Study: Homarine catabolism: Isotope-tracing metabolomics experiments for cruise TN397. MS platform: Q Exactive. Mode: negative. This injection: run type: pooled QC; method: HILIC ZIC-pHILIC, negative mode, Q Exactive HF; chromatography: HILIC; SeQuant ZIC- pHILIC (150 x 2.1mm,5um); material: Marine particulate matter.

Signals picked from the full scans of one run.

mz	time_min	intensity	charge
139.0060	3.68	4.8e4	-
197.0823	3.69	5.2e4	-
214.0801	3.71	9.8e4	-
88.0392	3.71	7.3e4	-
78.9177	3.71	6.0e4	-
200.0573	3.72	6.3e4	-
78.9656	3.72	4.8e4	-
229.0841	3.72	4.4e4	-
239.1399	3.77	8.6e4	-
134.0461	3.79	1.5e5	-
61.0360	3.79	1.4e5	-
134.0543	3.79	6.0e4	-
201.0889	3.80	6.4e4	-
164.0570	3.80	4.8e4	-
213.0890	3.82	1.2e5	-
117.0194	3.82	1.1e5	-
139.0503	3.83	7.4e4	-
66.0166	3.83	6.9e4	-
61.0043	3.83	6.4e4	-
96.0443	3.83	6.3e4	-
151.0504	3.83	6.0e4	-
207.0658	3.85	4.3e5	-
215.0925	3.85	1.0e5	-
208.1100	3.85	9.5e4	-
163.0757	3.85	8.7e4	-
228.0695	3.85	5.7e4	-
172.9572	3.86	9.2e4	-
80.0242	3.86	7.7e4	-
311.1688	3.86	4.4e4	-
211.0972	3.88	1.4e5	-
142.0401	3.88	1.2e5	-
213.0893	3.88	1.2e5	-
100.0029	3.88	9.8e4	-
193.0726	3.88	8.5e4	-
179.0568	3.88	8.3e4	-
176.0571	3.88	7.8e4	-
228.0887	3.88	7.1e4	-
106.0970	3.88	6.4e4	-
249.1781	3.88	5.8e4	-
110.0712	3.88	5.8e4	-
191.0567	3.88	4.9e4	-
116.0342	3.88	4.8e4	-
176.0934	3.89	5.3e4	-
168.0328	3.89	4.8e4	-
115.0026	3.89	4.6e4	-
218.1045	3.89	4.6e4	-
105.9822	3.92	9.8e4	-
135.0383	3.92	5.1e4	-
83.0432	3.92	5.1e4	-
172.0702	3.92	4.9e4	-
117.0195	3.94	1.0e5	-
112.0393	3.94	8.1e4	-
248.7658	3.94	7.9e4	-
154.0613	3.97	5.7e4	-
112.0141	3.98	6.3e4	-
199.1699	3.98	6.0e4	-
189.0888	3.98	5.5e4	-
137.0710	3.98	5.1e4	-
238.1276	4.00	4.9e4	-
249.0981	4.01	7.7e4	-
273.0765	4.04	1.5e5	-
61.0270	4.04	1.3e5	-
187.1082	4.04	6.5e4	-
61.9613	4.06	4.9e5	-
62.0134	4.06	2.0e5	-
249.1778	4.06	8.7e4	-
61.9694	4.06	7.1e4	-
212.2354	4.06	5.8e4	-
62.0124	4.07	3.4e5	-
134.0462	4.07	1.5e5	-
61.8609	4.07	8.4e4	-
62.1137	4.07	7.9e4	-
99.0076	4.09	6.2e4	-
76.9868	4.10	4.6e5	-
209.9487	4.12	3.0e5	-
146.9650	4.12	2.2e5	-
61.0367	4.12	9.7e4	-
157.0114	4.12	7.7e4	-
62.9842	4.13	3.0e5	-
61.0007	4.15	5.6e5	-
129.0183	4.16	1.5e5	-
171.1384	4.19	9.0e4	-
96.0443	4.19	8.7e4	-
199.1699	4.19	8.0e4	-
473.2826	4.19	5.6e4	-
83.0433	4.21	6.4e4	-
117.0196	4.23	1.0e5	-
235.9532	4.24	9.2e4	-
82.0480	4.24	5.1e4	-
132.0193	4.26	6.5e4	-
76.9688	4.29	5.3e5	-
116.9334	4.29	5.2e4	-
117.0196	4.30	1.5e5	-
201.0890	4.30	1.1e5	-
249.0980	4.30	8.9e4	-
139.0615	4.30	8.4e4	-
135.0384	4.30	6.6e4	-
122.0236	4.30	6.3e4	-
116.0342	4.30	5.9e4	-
211.9121	4.35	4.5e4	-
61.0359	4.36	1.3e5	-
157.0113	4.36	5.5e4	-
61.0019	4.39	2.7e5	-
84.0079	4.41	2.1e5	-
214.0805	4.41	1.2e5	-
76.9688	4.42	5.8e5	-
136.9474	4.42	6.8e4	-
293.1763	4.44	9.4e4	-
311.1689	4.44	5.9e4	-
189.0776	4.45	5.8e5	-
161.0461	4.45	5.7e5	-
112.0398	4.45	5.6e5	-
121.0397	4.45	5.5e5	-
144.0558	4.45	5.4e5	-
202.0730	4.45	5.2e5	-
119.0241	4.45	5.0e5	-
161.0825	4.45	4.9e5	-
133.0398	4.45	4.6e5	-
225.0891	4.45	4.5e5	-
162.0777	4.45	4.3e5	-
111.0189	4.45	4.2e5	-
200.0937	4.45	4.2e5	-
216.0889	4.45	4.1e5	-
116.0243	4.45	4.1e5	-
198.0781	4.45	4.0e5	-
187.0619	4.45	3.9e5	-
117.0196	4.45	3.8e5	-
94.0399	4.45	3.8e5	-
174.0778	4.45	3.7e5	-
158.0463	4.45	3.7e5	-
146.0351	4.45	3.7e5	-
99.0188	4.45	3.6e5	-
125.0346	4.45	3.5e5	-
84.0191	4.45	3.5e5	-
164.0457	4.45	3.4e5	-
94.0287	4.45	3.4e5	-
160.0509	4.45	3.4e5	-
119.0478	4.45	3.4e5	-
112.0506	4.45	3.3e5	-
137.0459	4.45	3.3e5	-
113.0345	4.45	3.3e5	-
190.0729	4.45	3.3e5	-
184.0623	4.45	3.2e5	-
110.0713	4.45	3.1e5	-
165.0775	4.45	3.1e5	-
192.0887	4.45	3.1e5	-
152.0457	4.45	3.0e5	-
148.0619	4.45	3.0e5	-
127.0503	4.45	3.0e5	-
151.0616	4.45	3.0e5	-
213.0890	4.45	2.9e5	-
191.0932	4.45	2.9e5	-
201.0777	4.45	2.9e5	-
94.0035	4.45	2.9e5	-
126.0662	4.45	2.9e5	-
178.0616	4.45	2.9e5	-
164.0821	4.45	2.9e5	-
215.1047	4.45	2.8e5	-
154.0614	4.45	2.8e5	-
140.0456	4.45	2.8e5	-
173.0461	4.45	2.8e5	-
204.0886	4.45	2.7e5	-
149.0824	4.45	2.7e5	-
119.0604	4.45	2.6e5	-
185.0826	4.45	2.6e5	-
80.0242	4.45	2.6e5	-
98.0348	4.45	2.6e5	-
104.0243	4.45	2.5e5	-
150.0301	4.45	2.5e5	-
188.0572	4.45	2.5e5	-
139.0503	4.45	2.4e5	-
176.0822	4.45	2.4e5	-
137.0347	4.45	2.3e5	-
174.0666	4.45	2.3e5	-
199.0733	4.45	2.2e5	-
158.0715	4.45	2.2e5	-
122.0714	4.45	2.2e5	-
155.0355	4.45	2.2e5	-
188.0935	4.45	2.1e5	-
135.0302	4.45	2.1e5	-
239.1060	4.45	2.1e5	-
151.0505	4.45	2.0e5	-
138.0300	4.45	2.0e5	-
119.0353	4.45	2.0e5	-
218.1047	4.45	2.0e5	-
126.0299	4.45	2.0e5	-
230.1047	4.45	2.0e5	-
191.0569	4.45	2.0e5	-
201.0889	4.45	2.0e5	-
178.0727	4.45	2.0e5	-
93.0195	4.45	2.0e5	-
183.0670	4.45	1.9e5	-
115.0290	4.45	1.9e5	-
193.0725	4.45	1.9e5	-
117.0447	4.45	1.9e5	-
143.0355	4.45	1.8e5	-
146.0461	4.45	1.8e5	-
205.0725	4.45	1.8e5	-
141.0659	4.45	1.8e5	-
210.0782	4.45	1.8e5	-
